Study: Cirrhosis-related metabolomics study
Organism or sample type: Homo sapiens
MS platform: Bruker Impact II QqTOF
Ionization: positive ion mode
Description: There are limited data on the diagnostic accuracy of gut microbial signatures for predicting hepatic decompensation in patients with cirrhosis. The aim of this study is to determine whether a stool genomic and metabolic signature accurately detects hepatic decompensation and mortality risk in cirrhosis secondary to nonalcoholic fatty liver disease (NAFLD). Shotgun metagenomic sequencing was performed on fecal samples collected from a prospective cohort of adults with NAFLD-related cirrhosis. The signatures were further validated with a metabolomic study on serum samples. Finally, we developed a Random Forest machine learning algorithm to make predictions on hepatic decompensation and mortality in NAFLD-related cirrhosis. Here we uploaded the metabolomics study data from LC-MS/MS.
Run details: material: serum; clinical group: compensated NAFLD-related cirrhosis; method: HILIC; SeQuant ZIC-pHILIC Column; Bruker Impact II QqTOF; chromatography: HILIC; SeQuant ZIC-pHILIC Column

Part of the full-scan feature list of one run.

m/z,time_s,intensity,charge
213.149,1900,4.9e2,-
281.247,1900,4.6e2,-
237.184,1900,4.6e2,-
144.982,1901,3.8e2,-
251.989,1902,6.0e2,-
339.328,1903,8.9e2,-
329.215,1903,6.3e2,-
342.302,1903,6.3e2,-
163.134,1903,5.7e2,-
141.092,1903,4.2e2,-
628.376,1904,8.4e2,-
496.339,1904,7.5e2,-
227.164,1904,7.2e2,-
73.066,1904,6.4e2,-
152.082,1904,6.2e2,-
147.113,1904,5.8e2,-
109.102,1904,4.8e2,-
388.256,1905,6.4e2,-
311.295,1906,1.5e3,-
199.169,1906,6.9e2,-
339.346,1906,6.6e2,-
295.264,1907,5.2e2,-
345.207,1909,7.5e2,-
286.239,1909,6.8e2,-
227.164,1909,6.2e2,-
267.232,1909,4.1e2,-
283.264,1910,1.6e3,-
416.216,1910,1.1e3,-
155.107,1910,5.8e2,-
286.236,1910,4.6e2,-
199.133,1911,5.8e2,-
239.150,1911,5.6e2,-
344.229,1911,7.6e2,-
347.196,1911,5.2e2,-
119.088,1912,7.4e2,-
309.280,1912,4.0e2,-
213.185,1913,5.4e2,-
110.060,1913,5.0e2,-
411.251,1915,4.1e2,-
282.280,1915,3.9e2,-
251.988,1915,4.8e2,-
376.344,1916,5.2e2,-
124.040,1916,5.0e2,-
428.277,1916,4.9e2,-
281.250,1917,6.3e2,-
113.061,1917,5.8e2,-
328.286,1917,4.7e2,-
312.203,1917,4.1e2,-
251.188,1919,5.6e2,-
286.241,1919,5.3e2,-
297.279,1919,1.6e3,-
255.196,1919,7.7e2,-
272.223,1919,5.1e2,-
340.036,1919,4.5e2,-
269.212,1921,1.1e3,-
253.216,1921,7.1e2,-
159.065,1922,5.8e2,-
101.061,1922,4.3e2,-
227.164,1922,6.4e2,-
102.129,1922,5.9e2,-
163.133,1922,5.1e2,-
153.091,1922,4.4e2,-
298.283,1923,5.5e2,-
419.318,1923,5.0e2,-
181.122,1923,4.1e2,-
73.066,1923,3.7e2,-
128.082,1924,6.6e2,-
199.132,1924,6.3e2,-
313.273,1924,6.1e2,-
229.198,1924,4.5e2,-
239.149,1924,4.4e2,-
391.285,1924,5.8e2,-
296.116,1926,7.1e2,-
388.253,1926,6.5e2,-
172.134,1928,6.4e2,-
154.061,1928,8.5e2,-
211.170,1928,6.9e2,-
267.232,1928,5.9e2,-
185.154,1928,5.5e2,-
146.081,1930,6.5e2,-
123.081,1930,4.4e2,-
217.163,1931,4.3e2,-
433.242,1932,8.9e2,-
130.087,1932,8.0e2,-
216.123,1932,5.9e2,-
141.092,1932,5.2e2,-
364.049,1932,4.7e2,-
339.327,1933,6.4e2,-
144.982,1933,6.1e2,-
279.229,1933,5.7e2,-
255.232,1934,1.0e3,-
109.102,1934,5.6e2,-
199.169,1934,5.4e2,-
419.314,1934,5.0e2,-
314.149,1934,4.9e2,-
315.232,1935,1.1e3,-
91.055,1935,9.2e2,-
110.060,1935,6.8e2,-
225.185,1935,5.8e2,-
347.195,1935,5.2e2,-
227.200,1937,8.2e2,-
124.087,1937,7.5e2,-
432.282,1937,6.0e2,-
723.938,1938,5.9e2,-
155.107,1938,5.3e2,-
376.343,1939,6.6e2,-
123.082,1939,5.9e2,-
368.067,1939,5.4e2,-
340.036,1939,4.2e2,-
628.375,1940,5.9e2,-
95.086,1940,5.8e2,-
168.070,1940,4.8e2,-
328.322,1940,3.4e2,-
124.039,1940,5.9e2,-
199.096,1940,5.4e2,-
163.133,1940,4.4e2,-
152.082,1943,5.3e2,-
364.052,1943,4.7e2,-
312.298,1943,4.5e2,-
227.167,1946,5.0e2,-
664.458,1947,6.9e2,-
113.060,1947,6.7e2,-
110.061,1947,6.0e2,-
452.276,1947,4.7e2,-
251.188,1947,4.6e2,-
329.212,1948,9.0e2,-
171.102,1948,8.2e2,-
420.333,1948,8.0e2,-
388.256,1948,7.3e2,-
339.344,1948,6.6e2,-
227.201,1948,6.0e2,-
119.088,1948,5.4e2,-
345.208,1949,8.2e2,-
296.117,1949,4.9e2,-
391.288,1949,4.8e2,-
73.065,1949,7.1e2,-
115.072,1949,6.3e2,-
133.103,1949,5.3e2,-
244.192,1949,4.9e2,-
185.118,1949,4.7e2,-
183.138,1949,4.4e2,-
428.277,1951,4.0e2,-
344.228,1952,1.0e3,-
286.239,1952,7.1e2,-
102.128,1953,8.2e2,-
241.180,1953,7.6e2,-
339.326,1953,5.8e2,-
388.258,1953,5.8e2,-
309.230,1953,5.0e2,-
153.093,1953,4.8e2,-
269.247,1954,1.3e3,-
127.076,1954,7.0e2,-
476.306,1954,5.0e2,-
168.074,1956,6.8e2,-
136.062,1956,6.6e2,-
393.241,1956,5.8e2,-
340.037,1956,5.6e2,-
561.315,1956,5.0e2,-
382.084,1957,4.9e2,-
391.282,1957,4.3e2,-
314.270,1959,6.9e2,-
113.061,1959,6.8e2,-
628.383,1959,6.3e2,-
493.151,1959,4.8e2,-
109.102,1959,6.0e2,-
329.210,1960,6.2e2,-
199.134,1960,5.6e2,-
696.928,1963,5.8e2,-
199.170,1963,5.5e2,-
163.076,1963,4.2e2,-
152.082,1963,7.5e2,-
137.071,1963,5.1e2,-
240.054,1965,6.1e2,-
115.087,1965,7.3e2,-
211.168,1965,7.0e2,-
364.049,1965,5.6e2,-
199.134,1965,5.6e2,-
119.086,1967,6.4e2,-
159.065,1967,5.5e2,-
213.149,1967,8.1e2,-
339.345,1967,7.1e2,-
141.091,1967,6.6e2,-
213.186,1967,6.2e2,-
432.283,1967,4.6e2,-
296.117,1968,5.3e2,-
391.286,1970,4.7e2,-
435.252,1970,8.2e2,-
153.091,1971,4.9e2,-
128.071,1972,9.1e2,-
110.061,1972,7.0e2,-
117.091,1972,5.6e2,-
251.989,1972,5.3e2,-
113.071,1972,4.9e2,-
134.081,1972,4.3e2,-
124.040,1972,6.1e2,-
168.071,1973,5.6e2,-
239.201,1973,4.2e2,-
239.149,1974,6.2e2,-
185.118,1974,5.8e2,-
115.087,1975,6.6e2,-
251.186,1975,6.5e2,-
376.343,1975,7.0e2,-
311.258,1975,6.8e2,-
325.274,1975,5.7e2,-
153.067,1977,5.1e2,-
313.276,1977,5.2e2,-
101.060,1978,6.3e2,-
251.991,1978,4.8e2,-
312.298,1978,3.9e2,-
281.250,1979,6.9e2,-
682.488,1979,4.5e2,-
136.062,1979,7.9e2,-
199.097,1979,5.9e2,-
339.327,1980,6.8e2,-
241.179,1980,8.7e2,-
368.069,1980,5.1e2,-
309.227,1980,3.8e2,-
419.318,1982,6.4e2,-
345.206,1982,7.0e2,-
496.340,1982,6.0e2,-
428.280,1982,5.8e2,-
137.071,1982,5.1e2,-
210.087,1984,7.3e2,-
172.133,1984,5.2e2,-
126.056,1984,5.1e2,-
168.075,1984,4.7e2,-
200.166,1984,4.3e2,-
420.332,1984,7.2e2,-
166.097,1984,6.7e2,-
159.066,1984,5.9e2,-
452.279,1985,7.5e2,-
119.088,1985,5.8e2,-
388.257,1986,5.7e2,-
298.284,1986,4.4e2,-
185.154,1988,5.7e2,-
432.279,1989,4.8e2,-
211.169,1990,7.2e2,-
227.173,1990,6.1e2,-
682.485,1992,5.6e2,-
213.148,1992,5.5e2,-
251.988,1994,5.8e2,-
181.071,1994,4.9e2,-
168.075,1994,4.5e2,-
314.269,1996,7.1e2,-
347.195,1996,6.3e2,-
117.092,1996,7.9e2,-
216.123,1996,7.6e2,-
339.344,1996,6.4e2,-
73.065,1996,6.0e2,-
110.061,1996,5.1e2,-
144.982,1996,5.1e2,-
127.076,1996,4.6e2,-
166.098,1997,5.9e2,-
124.040,1999,9.5e2,-
185.118,1999,5.5e2,-
272.224,1999,5.0e2,-
269.212,1999,9.0e2,-
163.133,1999,5.4e2,-
331.228,1999,4.8e2,-
313.215,1999,4.5e2,-
348.310,2000,5.2e2,-
296.117,2002,6.2e2,-
240.054,2002,7.7e2,-
344.228,2002,6.7e2,-
255.232,2003,8.3e2,-
283.229,2003,7.8e2,-
281.249,2003,4.9e2,-
199.169,2004,7.3e2,-
137.071,2004,6.5e2,-
241.180,2004,5.9e2,-
723.939,2004,5.6e2,-
181.072,2004,5.2e2,-
347.197,2005,6.9e2,-
339.329,2005,5.6e2,-
199.134,2005,4.7e2,-
239.150,2006,6.4e2,-
171.102,2006,6.8e2,-
311.259,2006,6.0e2,-
227.202,2006,4.4e2,-
168.073,2007,5.6e2,-
159.066,2007,5.5e2,-
279.160,2007,4.1e2,-
103.087,2007,3.8e2,-
117.091,2008,7.3e2,-
227.172,2008,6.8e2,-
113.072,2008,5.2e2,-
296.117,2009,9.3e2,-
251.186,2009,7.2e2,-
723.939,2010,5.6e2,-
166.097,2011,8.3e2,-
110.061,2011,7.6e2,-
137.072,2011,5.4e2,-
309.228,2011,4.4e2,-
281.249,2013,6.7e2,-
393.242,2013,6.5e2,-
244.191,2013,4.6e2,-
437.267,2013,3.8e2,-
113.061,2014,8.6e2,-
128.071,2014,7.5e2,-
428.278,2014,4.6e2,-
97.065,2015,4.9e2,-
172.133,2016,9.4e2,-
315.230,2016,8.8e2,-
241.216,2016,5.9e2,-
119.088,2016,5.4e2,-
628.375,2018,7.3e2,-
115.087,2018,6.3e2,-
199.170,2018,5.9e2,-
391.286,2018,5.8e2,-
155.106,2018,8.1e2,-
388.253,2018,6.3e2,-
339.290,2018,5.1e2,-
297.277,2021,9.6e2,-
435.251,2021,6.9e2,-
561.312,2021,5.4e2,-
419.317,2021,5.3e2,-
211.169,2021,4.3e2,-
314.272,2022,5.8e2,-
133.105,2022,3.4e2,-
146.082,2023,1.0e3,-
251.990,2023,5.7e2,-
496.342,2025,4.5e2,-
340.035,2026,6.7e2,-
393.237,2026,4.5e2,-
109.102,2027,4.2e2,-
313.275,2027,8.0e2,-
391.287,2027,5.7e2,-
376.344,2029,7.5e2,-
144.983,2029,4.5e2,-
339.347,2029,7.6e2,-
314.150,2029,5.2e2,-
227.165,2029,4.9e2,-
663.456,2030,1.2e3,-
364.048,2030,7.7e2,-
628.377,2031,8.0e2,-
283.228,2033,5.4e2,-
239.149,2037,7.5e2,-
213.148,2038,4.9e2,-
213.184,2038,4.9e2,-
340.037,2041,7.4e2,-
368.071,2041,6.7e2,-
240.052,2042,6.8e2,-
330.213,2042,5.7e2,-
193.144,2042,4.3e2,-
393.243,2043,5.6e2,-
663.458,2043,1.1e3,-
119.088,2043,6.2e2,-
227.199,2045,4.3e2,-
229.199,2045,3.7e2,-
339.345,2046,1.0e3,-
159.066,2046,5.7e2,-
227.167,2048,5.0e2,-
128.027,2048,8.2e2,-
168.070,2048,6.9e2,-
199.133,2048,4.3e2,-
119.086,2049,6.3e2,-
144.982,2051,7.2e2,-
155.107,2051,5.5e2,-
435.252,2051,5.4e2,-
682.489,2053,6.7e2,-
476.306,2053,5.7e2,-
391.288,2053,4.7e2,-
127.075,2053,4.4e2,-
283.226,2055,5.7e2,-
664.460,2056,7.7e2,-
126.067,2056,6.6e2,-
181.122,2057,4.4e2,-
213.149,2057,5.6e2,-
311.260,2057,4.6e2,-
312.202,2057,3.4e2,-
123.081,2060,4.1e2,-
340.035,2060,8.7e2,-
345.207,2060,8.1e2,-
347.195,2060,6.1e2,-
155.106,2060,5.4e2,-
316.236,2060,4.8e2,-
153.066,2061,5.9e2,-
419.317,2061,5.7e2,-
344.228,2061,7.4e2,-
119.089,2061,6.1e2,-
348.313,2061,5.8e2,-
199.097,2061,5.4e2,-
211.170,2061,5.3e2,-
199.170,2061,4.8e2,-
133.106,2061,4.7e2,-
113.071,2061,4.6e2,-
244.191,2063,7.1e2,-
251.988,2063,6.5e2,-
132.122,2064,5.3e2,-
229.197,2064,5.3e2,-
168.072,2066,6.3e2,-
314.270,2067,6.9e2,-
347.199,2067,5.4e2,-
163.133,2068,6.8e2,-
388.253,2068,6.1e2,-
255.230,2068,6.0e2,-
296.118,2070,9.1e2,-
193.144,2070,5.1e2,-
210.089,2071,7.0e2,-
185.117,2071,4.4e2,-
